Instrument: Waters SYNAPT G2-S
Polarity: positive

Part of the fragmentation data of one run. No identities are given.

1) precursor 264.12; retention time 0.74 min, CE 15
strong (>30%): 53.0526 70.9719 82.9608 100.0545 109.0548 116.9726 132.0888 132.0925 138.0707 147.9465 152.9181 152.9858 157.1084 161.8968 162.9050 173.1529 175.9304 186.9854 192.8960 200.9974 205.9282 210.1493 222.8335 245.0696 246.1089
medium (5-30%): 64.0602 68.9830 81.0169 90.0704 100.9611 126.9625 170.9308 190.0314 223.0275 234.9611 242.9171

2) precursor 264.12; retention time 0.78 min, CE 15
strong (>30%): 90.0691 132.0919
medium (5-30%): 50.9903 56.9779 57.0211 70.0480 70.9736 74.9438 93.0568 98.9900 113.9096 114.0689 132.9743 134.0975 137.8669 142.9136 151.9686 152.9999 158.0944 164.9398 166.9633 169.9311 175.0005 187.9885 196.9413 202.0448 202.8783 208.0742 210.1018 216.9396 220.8959 221.8163 222.8732 224.8891 226.9489 256.9668

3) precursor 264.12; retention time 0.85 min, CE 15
strong (>30%): 91.0680 111.0623 125.9564 132.0920 132.9354 144.0790 144.9316 156.0784 157.0864 160.9250 168.9184 174.9809 236.9634
medium (5-30%): 54.0337 55.0310 62.9528 72.9853 85.0439 90.9615 109.0860 123.8963 128.9298 132.0818 132.9750 132.9968 134.0052 138.0021 142.9517 150.9120 169.9779 183.0893 185.0666 187.0482 189.0177 201.0038 204.1118

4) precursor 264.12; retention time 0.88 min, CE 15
strong (>30%): 71.9436 87.0085 107.0657 132.0914 132.9724 145.9734 160.9281 180.0802
medium (5-30%): 50.0676 90.0683 93.0831 94.0947 112.8435 117.9935 123.0676 127.0609 144.1410 161.0271 162.8906 162.9858 163.8915 174.0253 174.0916 188.9866 194.8938 198.9562 198.9855 206.9839 208.2212 208.9555 215.9097 216.9417 220.0915 220.8897 228.0961 236.8995

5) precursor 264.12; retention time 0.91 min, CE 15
strong (>30%): 55.9922 62.0616 65.9577 67.0679 72.9506 90.9624 91.0597 95.8703 111.0588 115.9637 125.8689 132.0913 132.9737 150.9826 152.0854 159.0104 163.0746 163.9708 171.1347 178.9432 180.0793 183.9384 184.9845 188.9368 189.1559 193.8372 199.1273 204.9060 212.9491 224.0220 236.0103 237.1188 246.9363 256.9613
medium (5-30%): 53.0653 64.9612

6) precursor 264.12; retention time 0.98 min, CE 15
strong (>30%): 95.0740 116.9809 127.0621 132.0917 140.0823 157.0208 163.1003 181.9614 202.9816 207.1112 220.8783
medium (5-30%): 50.9271 66.9865 77.9589 125.0049 150.9304 155.0961 160.8181 167.1016 169.8769 170.9868 174.9553 174.9855 176.9910 189.0205 196.9776 198.1643 206.2298 213.9331 223.8910 227.1105 231.2292 240.0063 248.8896 260.8356 261.1251

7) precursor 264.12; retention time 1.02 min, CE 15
strong (>30%): 83.0278 90.0707 97.9848 103.9688 104.9587 126.9110 129.1212 131.9670 132.0933 136.0175 143.9808 149.0362 149.8765 154.9595 159.8650 167.0869 172.9572 174.9852 176.8975 180.9575 182.9724 183.9640 185.1053 198.8712 200.1061 201.9000 206.8738 207.0306 210.9040 222.9036 230.9970 232.2299 244.2810 244.9548 246.1158 251.0880

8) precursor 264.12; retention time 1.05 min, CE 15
strong (>30%): 123.0273 132.0946 163.0082 165.0152 189.0360 212.9528 218.9964 231.0298 238.9852 246.8415
medium (5-30%): 64.9842 73.0956 84.9752 87.0074 107.0164 124.0307 125.9572 144.0777 147.0099 158.9179 166.9676 169.0140 180.9414 181.9592 183.9564 185.1061 200.9530 218.9452 218.9786 220.8857 230.9442 236.9431 238.8934 251.9808 260.9521 261.8979

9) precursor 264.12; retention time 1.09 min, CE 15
strong (>30%): 72.0956 84.0952 90.0715 92.9629 105.0182 107.0160 108.9766 123.0318 132.0923 135.0150 138.9883 144.9643 153.0244 161.0259 174.8925 180.9749 182.9749 189.0806 191.0033 200.9860 202.0254 202.9801 212.9343 214.9536 218.9961 220.0028 220.1261 220.1333 220.8927 235.8872 242.0157
medium (5-30%): 84.9743 88.0096 125.0055 142.0998 215.9127

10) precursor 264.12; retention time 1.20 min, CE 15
strong (>30%): 114.0808

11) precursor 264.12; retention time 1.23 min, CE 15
strong (>30%): 114.0809
medium (5-30%): 90.0691 132.0906
weak (<5%): 126.0809

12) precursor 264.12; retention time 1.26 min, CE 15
strong (>30%): 90.0691 114.0809 132.0912
medium (5-30%): 246.1163
weak (<5%): 115.0648 133.0887 133.0960 144.0808 156.0915 192.0885 211.0899 228.1110 228.1396
